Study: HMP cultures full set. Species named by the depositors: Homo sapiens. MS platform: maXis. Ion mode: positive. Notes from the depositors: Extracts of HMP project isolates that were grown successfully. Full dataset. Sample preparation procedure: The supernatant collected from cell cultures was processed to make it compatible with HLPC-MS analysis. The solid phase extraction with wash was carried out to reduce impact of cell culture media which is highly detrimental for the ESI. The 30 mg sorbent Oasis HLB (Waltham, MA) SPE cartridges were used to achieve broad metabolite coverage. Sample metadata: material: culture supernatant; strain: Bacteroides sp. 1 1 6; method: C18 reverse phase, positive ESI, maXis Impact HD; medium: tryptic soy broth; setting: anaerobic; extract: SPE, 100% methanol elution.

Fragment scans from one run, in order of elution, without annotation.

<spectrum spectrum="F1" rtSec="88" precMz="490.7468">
<mz>84.0816 110.0711 116.0714 120.0791 129.1022 182.0456 217.1344 226.1190 229.1545 244.1291 245.1304 261.1220 263.0672 341.1852 360.6883 361.1898 361.6892 488.2517</mz>
<rel>3 13 17 4 8 5 5 3 20 7 8 3 4 6 100 43 11 7</rel>
</spectrum>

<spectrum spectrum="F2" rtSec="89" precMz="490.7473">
<mz>84.0801 110.0711 116.0713 120.0814 129.1024 176.1184 182.0456 217.1331 229.1555 244.1317 245.1319 261.1232 263.0717 341.1835 360.6883 361.1897 361.6930 488.2563</mz>
<rel>5 11 10 5 10 4 4 4 13 7 4 4 4 7 100 46 8 5</rel>
</spectrum>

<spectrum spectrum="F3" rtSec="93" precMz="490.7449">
<mz>84.0447 84.0825 110.0704 116.0705 120.0811 129.1020 176.1160 209.0915 217.1340 226.1206 244.1263 245.1270 261.1257 341.1828 360.6881 361.1893 361.6890 488.2527</mz>
<rel>4 3 15 18 5 11 4 3 4 4 7 6 4 7 100 47 7 4</rel>
</spectrum>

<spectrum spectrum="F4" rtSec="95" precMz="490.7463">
<mz>84.0805 110.0711 116.0713 120.0793 129.1012 147.0771 176.1192 244.1283 245.1304 341.1808 342.1828 360.6878 361.1894 361.6919 488.2561</mz>
<rel>2 9 9 4 7 2 3 5 5 5 2 100 37 10 3</rel>
</spectrum>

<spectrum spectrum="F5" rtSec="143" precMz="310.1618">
<mz>84.0427 84.0792 86.0951 104.0507 116.0685 120.0784 129.0997 130.0471 130.0853 147.1102 217.1301 226.1514 238.1243 244.1614 245.1320 251.1164 279.1118 286.1617</mz>
<rel>6 19 7 90 10 25 17 4 9 25 16 11 5 100 12 8 5 7</rel>
</spectrum>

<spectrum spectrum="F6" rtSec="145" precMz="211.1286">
<mz>86.0899 98.0517 114.0825 127.0766 137.0609 138.1172 139.1228 153.0533 154.0612 155.0688 155.1428 156.1470 167.1441 183.1353 184.1378 194.1032 211.1284</mz>
<rel>13 5 3 1 1 5 1 2 10 1 3 1 1 11 1 1 100</rel>
</spectrum>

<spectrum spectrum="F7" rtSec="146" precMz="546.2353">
<mz>86.0865 116.0584 136.0614 143.1029 183.1302 211.1231 215.1168 233.1042 261.0967 262.1003 268.1373 272.1327 286.1465 300.1599 376.1479 377.1506 385.2043 427.2100</mz>
<rel>13 23 47 16 17 12 54 50 85 15 23 14 58 15 100 22 16 17</rel>
</spectrum>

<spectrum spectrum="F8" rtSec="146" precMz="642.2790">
<mz>86.0877 115.0747 143.1032 198.1040 212.0828 226.0951 227.0977 229.0948 245.0881 258.0808 355.1247 357.1392 455.1673 472.1917 473.1929 525.2100 640.2992 642.2787</mz>
<rel>4 8 4 8 4 27 4 4 7 4 10 5 5 100 21 9 5 16</rel>
</spectrum>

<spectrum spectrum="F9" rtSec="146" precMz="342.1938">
<mz>86.0848 183.1250 199.1542 211.1165 229.1247 230.1275 342.1936</mz>
<rel>11 8 4 11 100 10 19</rel>
</spectrum>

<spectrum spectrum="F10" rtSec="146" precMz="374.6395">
<mz>84.0330 84.0694 102.0410 104.0389 116.0557 120.0648 129.0849 130.0687 147.0930 167.0596 185.0673 215.0564 217.1053 233.0653 244.1338 245.0997 245.1139 245.1338</mz>
<rel>12 13 12 12 10 13 12 10 17 74 38 12 16 42 100 12 11 11</rel>
</spectrum>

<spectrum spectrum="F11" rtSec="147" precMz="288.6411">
<mz>86.0846 93.0327 95.0480 110.0564 111.0580 116.0551 117.0586 138.0480 161.0877 178.1103 179.1120 183.1245 206.1013 211.1200 223.1260 224.1289 251.1166 252.1191</mz>
<rel>29 2 4 100 5 80 5 5 4 27 2 2 5 2 40 6 50 6</rel>
</spectrum>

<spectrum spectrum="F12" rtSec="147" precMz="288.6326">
<mz>83.0466 86.0826 95.0449 110.0534 111.0564 116.0518 117.0544 138.0438 161.0829 178.1053 179.1086 183.1199 206.0950 223.1201 224.1238 251.1100 252.1130</mz>
<rel>3 25 4 100 6 69 4 4 3 28 3 2 2 35 4 40 5</rel>
</spectrum>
